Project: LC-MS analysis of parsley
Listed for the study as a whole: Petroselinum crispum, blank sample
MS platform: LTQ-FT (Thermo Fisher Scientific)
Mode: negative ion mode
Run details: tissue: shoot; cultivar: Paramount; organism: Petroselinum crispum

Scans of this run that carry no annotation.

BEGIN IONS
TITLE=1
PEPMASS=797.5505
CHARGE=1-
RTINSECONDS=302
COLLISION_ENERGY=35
277.223 100
491.156 14
495.000 4
513.155 14
735.559 2
750.419 9
751.135 62
753.132 4
773.836 3
774.802 2
778.889 5
779.568 4
787.681 3
END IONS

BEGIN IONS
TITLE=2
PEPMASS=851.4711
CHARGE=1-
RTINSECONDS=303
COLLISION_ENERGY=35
471.107 3
567.390 26
705.432 23
760.619 2
761.641 19
763.743 3
765.110 3
777.422 2
779.167 4
803.584 3
805.300 100
805.934 3
807.257 6
808.065 4
815.321 2
819.117 3
827.087 7
828.067 8
END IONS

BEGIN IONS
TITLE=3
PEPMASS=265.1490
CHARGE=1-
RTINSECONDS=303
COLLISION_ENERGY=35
96.895 7
144.941 4
175.067 10
193.071 5
218.883 30
220.870 29
221.826 16
234.886 5
237.137 18
246.902 100
247.998 6
250.210 5
END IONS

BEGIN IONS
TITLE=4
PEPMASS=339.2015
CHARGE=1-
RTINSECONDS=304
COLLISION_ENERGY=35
159.062 4
183.121 5
193.057 8
238.997 8
239.900 4
248.990 10
252.122 7
270.845 8
276.988 4
279.059 28
291.936 4
294.929 100
295.959 35
309.000 16
317.980 7
318.781 5
320.760 53
321.793 6
END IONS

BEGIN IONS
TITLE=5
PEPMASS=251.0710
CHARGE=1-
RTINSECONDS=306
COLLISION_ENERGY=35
147.060 6
149.140 5
159.008 3
160.169 4
160.879 7
163.208 3
202.949 5
204.908 21
206.990 93
208.191 15
210.163 6
215.078 5
220.155 11
222.209 19
223.188 21
232.916 100
END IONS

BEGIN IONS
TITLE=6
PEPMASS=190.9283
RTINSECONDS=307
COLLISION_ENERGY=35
84.983 7
109.075 4
111.044 2
127.134 9
146.939 100
171.166 6
172.113 2
173.066 5
END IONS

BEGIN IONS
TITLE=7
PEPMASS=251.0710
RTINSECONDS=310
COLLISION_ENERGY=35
120.883 5
146.893 6
167.139 5
175.076 8
186.984 5
191.132 11
204.972 25
206.981 63
209.192 8
209.926 5
223.116 5
232.914 100
END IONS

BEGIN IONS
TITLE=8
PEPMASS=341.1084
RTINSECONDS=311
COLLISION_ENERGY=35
118.887 16
130.928 6
142.985 29
160.863 13
179.142 100
206.985 7
239.186 3
249.056 9
281.261 3
285.808 4
295.023 80
296.270 11
296.974 76
297.969 15
306.036 5
312.874 13
322.768 27
326.067 12
END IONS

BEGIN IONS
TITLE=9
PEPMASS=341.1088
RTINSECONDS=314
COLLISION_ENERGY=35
113.146 6
118.977 3
161.035 4
179.042 100
183.083 5
190.958 4
208.877 3
235.224 3
252.938 4
279.189 3
284.278 5
295.024 50
296.794 62
297.860 17
299.285 5
305.010 4
312.864 5
323.134 17
END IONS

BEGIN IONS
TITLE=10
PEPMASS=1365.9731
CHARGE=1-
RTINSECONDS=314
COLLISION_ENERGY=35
1205.968 100
END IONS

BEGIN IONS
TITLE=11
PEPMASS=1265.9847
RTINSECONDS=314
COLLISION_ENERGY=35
905.896 11
1005.787 57
1105.820 100
1106.447 18
1242.665 29
END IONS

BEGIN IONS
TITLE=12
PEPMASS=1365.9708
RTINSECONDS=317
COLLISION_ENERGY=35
1205.933 100
END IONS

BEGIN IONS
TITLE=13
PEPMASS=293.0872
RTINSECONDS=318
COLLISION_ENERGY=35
98.923 9
125.140 8
131.031 24
142.914 14
148.937 12
156.867 8
161.047 70
174.899 28
195.085 8
202.911 20
221.110 19
232.937 19
247.184 18
248.937 100
249.960 16
262.882 45
265.209 17
275.083 78
END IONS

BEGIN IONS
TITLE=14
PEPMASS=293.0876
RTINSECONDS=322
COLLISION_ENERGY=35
88.880 17
96.893 20
100.903 6
123.080 6
125.153 12
130.961 18
143.100 15
161.040 100
204.963 10
221.100 26
233.028 33
236.183 22
247.152 16
249.023 85
250.229 16
263.033 21
270.908 7
275.142 92
END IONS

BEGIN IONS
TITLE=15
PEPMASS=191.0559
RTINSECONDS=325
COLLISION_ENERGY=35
85.055 3
92.992 4
126.958 6
146.898 100
173.132 4
END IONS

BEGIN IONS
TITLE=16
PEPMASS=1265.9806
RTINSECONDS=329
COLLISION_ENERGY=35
1005.920 16
1105.855 100
END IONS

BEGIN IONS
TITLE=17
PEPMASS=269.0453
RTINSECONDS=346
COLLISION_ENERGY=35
117.081 4
149.071 20
151.027 25
159.059 9
181.094 9
183.133 16
184.864 6
195.203 4
196.989 7
198.956 4
201.048 29
223.116 100
224.278 12
225.071 77
226.137 14
227.043 24
240.848 10
250.922 32
END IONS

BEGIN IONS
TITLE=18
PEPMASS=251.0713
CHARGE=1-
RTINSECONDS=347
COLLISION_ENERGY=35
116.932 5
162.847 5
181.182 9
204.957 76
207.003 100
221.894 9
222.903 5
223.804 8
232.977 81
235.094 12
END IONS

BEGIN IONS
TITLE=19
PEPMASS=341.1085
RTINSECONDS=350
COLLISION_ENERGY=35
100.867 7
113.038 14
142.937 18
160.988 3
178.964 88
196.999 2
201.200 3
236.213 5
250.966 3
252.798 3
281.100 5
283.313 3
294.902 100
296.918 89
297.904 6
299.287 3
321.895 7
322.913 41
END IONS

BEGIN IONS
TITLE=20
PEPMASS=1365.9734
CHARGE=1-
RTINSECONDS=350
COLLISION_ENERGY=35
782.168 11
1006.290 8
1077.596 16
1105.637 29
1205.932 100
1319.581 44
END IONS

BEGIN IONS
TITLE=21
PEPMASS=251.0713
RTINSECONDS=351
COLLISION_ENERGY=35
87.111 5
101.111 19
118.914 8
183.212 10
204.039 5
205.024 48
206.876 100
232.951 77
END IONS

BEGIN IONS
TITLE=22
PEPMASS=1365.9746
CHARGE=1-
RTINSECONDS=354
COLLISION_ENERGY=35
1006.153 3
1205.875 100
1299.546 11
END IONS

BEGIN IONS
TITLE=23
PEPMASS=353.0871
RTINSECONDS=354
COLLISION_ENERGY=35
190.827 9
234.911 4
262.814 87
264.756 12
280.785 2
293.063 4
307.038 100
308.991 11
323.026 4
335.024 9
END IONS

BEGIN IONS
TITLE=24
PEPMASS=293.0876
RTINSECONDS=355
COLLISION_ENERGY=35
113.017 13
124.913 9
130.860 33
160.955 77
163.175 8
173.061 22
174.843 10
204.984 34
221.212 20
233.112 20
237.039 10
246.897 50
248.998 70
262.865 21
273.207 10
274.992 100
278.046 6
281.050 14
END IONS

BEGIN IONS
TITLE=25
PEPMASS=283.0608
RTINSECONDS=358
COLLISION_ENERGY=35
164.845 4
237.192 5
239.120 8
240.168 2
241.173 2
254.902 2
264.909 6
268.077 100
269.029 3
END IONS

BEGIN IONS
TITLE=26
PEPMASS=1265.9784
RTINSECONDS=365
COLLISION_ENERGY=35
905.941 9
1005.902 7
1105.862 100
1220.197 7
1252.795 20
END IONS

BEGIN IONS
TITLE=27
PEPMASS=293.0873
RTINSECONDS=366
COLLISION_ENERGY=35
131.086 35
143.025 41
159.185 7
160.880 37
174.900 19
183.145 7
202.986 10
231.087 31
232.907 7
236.207 7
247.044 70
248.880 52
262.891 63
265.252 13
275.040 100
280.876 10
END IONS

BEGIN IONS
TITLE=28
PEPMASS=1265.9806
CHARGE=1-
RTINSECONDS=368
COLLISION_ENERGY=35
1105.809 100
1117.528 8
1149.365 8
END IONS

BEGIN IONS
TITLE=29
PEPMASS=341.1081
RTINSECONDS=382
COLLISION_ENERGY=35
142.999 8
150.954 3
160.979 12
178.999 100
184.999 2
233.140 2
281.290 10
295.131 73
296.903 74
297.876 16
322.713 47
END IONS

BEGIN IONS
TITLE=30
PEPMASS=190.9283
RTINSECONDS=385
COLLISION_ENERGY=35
84.898 8
111.029 4
127.008 13
146.877 100
173.049 9
END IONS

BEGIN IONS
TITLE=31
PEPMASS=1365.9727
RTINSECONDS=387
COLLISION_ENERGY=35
1105.872 49
1205.847 100
1337.202 59
END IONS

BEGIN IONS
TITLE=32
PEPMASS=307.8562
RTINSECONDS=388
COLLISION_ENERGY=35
145.074 6
162.989 26
164.153 3
220.077 4
235.763 3
262.141 3
263.828 100
289.171 3
289.938 5
END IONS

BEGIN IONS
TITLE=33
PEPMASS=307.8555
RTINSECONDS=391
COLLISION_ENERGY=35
145.095 4
162.936 23
164.105 6
217.927 6
220.009 4
261.132 2
262.085 2
263.841 100
280.234 2
290.087 5
END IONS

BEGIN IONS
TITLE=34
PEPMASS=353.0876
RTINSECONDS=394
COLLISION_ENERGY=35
147.052 5
161.008 4
174.965 2
218.779 5
254.791 3
262.884 78
264.871 17
273.176 3
280.797 10
291.128 5
297.103 9
307.062 100
308.831 13
326.917 3
331.122 4
333.199 2
335.048 7
END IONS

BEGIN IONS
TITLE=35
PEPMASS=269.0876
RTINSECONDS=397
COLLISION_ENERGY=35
117.007 4
149.033 36
151.056 32
159.054 10
181.145 12
183.094 14
184.057 4
195.156 5
197.072 8
199.199 4
201.118 40
223.044 90
225.044 100
226.120 12
227.178 13
241.065 17
251.020 34
252.933 4
END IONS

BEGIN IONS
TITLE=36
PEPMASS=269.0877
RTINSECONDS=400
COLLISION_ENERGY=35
106.903 2
149.075 18
150.909 16
159.003 9
181.166 12
183.057 13
197.146 10
201.186 20
223.071 100
225.041 82
226.080 7
227.050 9
251.055 18
END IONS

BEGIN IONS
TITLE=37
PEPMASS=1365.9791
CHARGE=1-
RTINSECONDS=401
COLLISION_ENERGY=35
1106.030 39
1205.705 100
1206.331 14
END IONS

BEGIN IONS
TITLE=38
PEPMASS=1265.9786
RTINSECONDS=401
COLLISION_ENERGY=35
1105.906 100
END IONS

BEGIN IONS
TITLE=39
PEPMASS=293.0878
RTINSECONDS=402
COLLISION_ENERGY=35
131.026 67
156.987 13
160.961 33
203.053 39
206.999 21
213.217 12
221.117 29
232.960 38
235.879 100
246.990 97
249.056 94
250.231 23
252.018 10
262.720 24
265.325 60
274.853 94
275.986 11
276.966 14
END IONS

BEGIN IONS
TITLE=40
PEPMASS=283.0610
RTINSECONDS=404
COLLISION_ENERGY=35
121.036 3
163.031 4
181.161 4
199.022 3
221.270 7
224.126 2
237.114 11
239.046 19
255.189 3
265.133 5
267.019 2
268.024 100
END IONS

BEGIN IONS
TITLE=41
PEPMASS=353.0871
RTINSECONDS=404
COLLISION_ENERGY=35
146.957 3
162.825 3
191.088 7
218.917 5
221.222 3
254.989 4
262.916 59
264.891 7
293.180 6
307.045 100
308.974 33
334.741 10
338.003 6
339.385 6
END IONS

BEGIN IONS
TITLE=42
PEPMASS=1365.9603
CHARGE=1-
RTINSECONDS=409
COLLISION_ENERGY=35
1105.934 47
1205.780 100
1354.604 15
END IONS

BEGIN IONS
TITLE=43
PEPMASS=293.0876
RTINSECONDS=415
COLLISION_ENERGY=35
89.018 17
131.000 40
143.083 18
148.974 33
161.071 100
175.055 17
194.769 17
232.938 33
236.179 13
246.924 24
248.732 74
249.758 23
251.024 20
251.814 20
264.144 11
275.013 40
277.788 23
293.089 77
END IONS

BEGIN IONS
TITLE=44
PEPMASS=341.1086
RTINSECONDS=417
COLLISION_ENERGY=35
112.926 4
119.152 5
143.074 5
149.137 4
160.976 5
179.039 81
213.975 4
279.172 3
281.147 6
282.712 8
295.123 89
296.865 100
297.859 12
313.018 14
322.941 23
326.166 3
END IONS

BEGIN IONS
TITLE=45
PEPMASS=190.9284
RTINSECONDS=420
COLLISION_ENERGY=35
85.015 6
86.880 2
92.970 4
111.015 3
126.979 7
146.837 100
171.155 3
173.098 8
END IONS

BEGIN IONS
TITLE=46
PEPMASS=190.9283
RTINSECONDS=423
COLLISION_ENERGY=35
84.910 7
110.975 4
127.013 6
146.983 100
171.069 4
173.039 8
END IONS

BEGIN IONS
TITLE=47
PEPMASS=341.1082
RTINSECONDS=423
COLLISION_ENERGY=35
118.938 5
143.176 4
148.875 3
179.029 60
223.032 6
238.756 6
251.020 2
253.857 10
281.166 4
281.954 3
294.981 66
296.818 100
297.767 16
318.338 2
322.988 25
325.986 12
END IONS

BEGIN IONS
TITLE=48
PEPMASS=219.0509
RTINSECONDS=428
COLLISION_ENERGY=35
102.914 4
103.924 8
108.916 5
117.028 3
131.119 5
159.186 4
173.037 100
174.119 34
174.993 65
189.041 9
190.994 4
192.074 5
200.931 6
END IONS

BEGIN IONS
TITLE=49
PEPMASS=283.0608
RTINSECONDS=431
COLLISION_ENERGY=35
201.001 3
215.139 5
236.894 4
237.897 3
239.040 13
239.795 2
265.015 8
268.129 100
283.064 6
END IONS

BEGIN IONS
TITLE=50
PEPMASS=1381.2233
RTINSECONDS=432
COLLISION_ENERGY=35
1311.897 100
END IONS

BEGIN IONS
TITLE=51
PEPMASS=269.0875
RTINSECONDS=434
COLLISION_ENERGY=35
149.002 36
151.022 6
158.919 6
162.969 3
169.058 6
181.080 5
183.138 10
197.073 11
201.015 14
223.094 96
224.175 8
225.055 100
226.127 11
227.065 18
228.100 4
241.086 12
250.747 21
253.172 3
END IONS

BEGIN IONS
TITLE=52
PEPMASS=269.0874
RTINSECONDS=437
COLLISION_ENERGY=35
106.913 3
149.088 19
151.054 16
181.066 8
181.900 2
183.009 14
197.210 9
201.119 21
223.007 70
224.026 9
225.042 100
226.045 10
227.108 13
241.165 5
251.025 12
END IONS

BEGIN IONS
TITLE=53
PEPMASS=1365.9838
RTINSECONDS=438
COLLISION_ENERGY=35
1006.376 16
1205.855 100
END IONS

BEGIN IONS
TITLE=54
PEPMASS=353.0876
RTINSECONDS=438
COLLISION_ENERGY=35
161.008 3
190.879 3
219.922 2
262.871 63
264.780 10
279.264 2
281.263 3
307.169 100
308.825 20
323.029 5
325.114 4
335.070 8
343.807 6
END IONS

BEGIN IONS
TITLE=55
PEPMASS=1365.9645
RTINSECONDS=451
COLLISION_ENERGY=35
1206.018 100
END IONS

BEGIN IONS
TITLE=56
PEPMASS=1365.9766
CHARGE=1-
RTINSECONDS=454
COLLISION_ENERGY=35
1005.999 25
1106.081 27
1205.914 100
END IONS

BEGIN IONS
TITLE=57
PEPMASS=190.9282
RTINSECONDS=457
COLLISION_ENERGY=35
84.991 8
92.925 3
109.020 3
111.075 4
126.992 10
146.953 100
160.944 2
171.141 3
173.084 6
END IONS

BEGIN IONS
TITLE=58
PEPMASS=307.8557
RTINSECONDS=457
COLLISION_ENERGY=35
144.949 6
162.012 2
162.989 16
164.014 4
179.025 2
217.823 5
261.146 6
262.033 7
263.734 100
289.230 4
290.065 10
END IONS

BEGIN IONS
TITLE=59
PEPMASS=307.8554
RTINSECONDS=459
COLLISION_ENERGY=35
141.117 4
143.171 7
144.906 7
163.109 100
164.139 17
187.100 6
188.957 9
191.106 6
207.967 4
217.935 4
219.923 26
235.987 5
245.726 8
259.200 5
260.985 6
273.296 5
287.158 4
END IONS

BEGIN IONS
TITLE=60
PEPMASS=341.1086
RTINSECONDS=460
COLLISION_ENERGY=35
100.957 7
118.935 5
142.915 6
149.063 3
160.916 7
164.052 6
179.010 100
185.074 6
255.245 6
294.900 92
296.146 4
296.866 43
297.988 7
299.175 3
304.788 4
312.818 10
322.982 38
328.223 6
END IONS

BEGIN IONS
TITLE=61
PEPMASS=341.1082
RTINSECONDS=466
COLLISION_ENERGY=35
100.981 8
113.020 20
119.023 8
160.961 5
179.134 72
182.805 15
255.266 9
269.173 8
273.088 9
283.337 6
295.059 96
295.736 4
296.935 100
297.844 15
311.180 7
312.915 16
322.836 24
332.908 8
END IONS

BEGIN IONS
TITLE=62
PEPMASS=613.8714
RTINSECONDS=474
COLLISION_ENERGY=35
206.995 19
340.234 36
507.614 27
528.021 19
567.490 100
582.224 36
583.089 72
END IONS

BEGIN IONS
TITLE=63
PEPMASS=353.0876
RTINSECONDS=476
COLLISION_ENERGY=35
144.922 3
190.856 7
194.220 3
218.881 5
233.076 4
262.897 100
264.797 12
292.764 6
297.313 5
307.123 73
308.982 24
325.236 3
END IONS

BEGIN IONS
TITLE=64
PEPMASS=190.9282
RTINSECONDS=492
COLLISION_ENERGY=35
84.999 7
92.985 6
109.108 2
111.107 3
127.113 8
146.967 100
171.081 3
173.038 7
END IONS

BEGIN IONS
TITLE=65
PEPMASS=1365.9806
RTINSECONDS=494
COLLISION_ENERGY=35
1106.213 23
1206.004 100
1351.217 37
END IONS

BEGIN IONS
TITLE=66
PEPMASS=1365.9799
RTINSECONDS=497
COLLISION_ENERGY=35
1105.826 13
1205.759 100
END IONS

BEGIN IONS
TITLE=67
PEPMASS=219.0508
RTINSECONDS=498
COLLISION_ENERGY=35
111.870 6
131.113 10
171.059 10
173.030 100
174.809 60
176.060 5
189.057 5
200.860 8
211.000 4
END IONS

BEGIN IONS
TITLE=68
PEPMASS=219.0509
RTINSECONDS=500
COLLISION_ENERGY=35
74.967 8
121.030 3
135.147 8
146.956 5
155.112 5
160.860 10
172.984 100
174.929 91
176.106 11
177.226 4
187.013 4
189.864 7
191.083 26
200.965 18
202.869 5
END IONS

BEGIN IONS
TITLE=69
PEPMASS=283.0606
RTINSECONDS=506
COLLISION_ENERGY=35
171.077 3
237.099 15
239.162 22
256.247 4
265.254 4
268.065 100
END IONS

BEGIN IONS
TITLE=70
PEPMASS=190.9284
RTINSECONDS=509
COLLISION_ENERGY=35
84.952 7
92.936 5
111.038 5
127.057 8
146.939 100
171.143 3
173.182 7
END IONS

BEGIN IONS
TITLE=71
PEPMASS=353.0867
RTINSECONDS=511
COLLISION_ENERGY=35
191.237 4
235.014 4
262.824 45
264.859 21
291.206 9
306.975 100
308.815 40
310.933 3
323.875 3
331.291 3
334.937 13
337.343 3
END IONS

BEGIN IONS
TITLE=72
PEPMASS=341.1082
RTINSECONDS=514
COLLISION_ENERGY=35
112.955 10
131.035 10
148.920 5
179.136 90
207.046 4
223.167 4
252.970 20
254.990 10
266.802 14
281.146 6
292.965 11
294.993 97
295.722 11
296.900 100
297.886 16
322.850 96
326.873 7
332.338 3
END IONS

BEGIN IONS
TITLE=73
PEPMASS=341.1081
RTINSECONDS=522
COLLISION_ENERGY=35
118.971 5
143.074 14
149.095 7
178.905 38
189.081 5
233.062 5
253.210 5
278.704 8
281.161 3
294.962 100
296.865 74
298.077 21
309.071 6
313.106 7
322.978 17
331.914 17
END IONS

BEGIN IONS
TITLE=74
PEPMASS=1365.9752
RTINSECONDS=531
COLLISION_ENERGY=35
1105.911 60
1205.902 100
END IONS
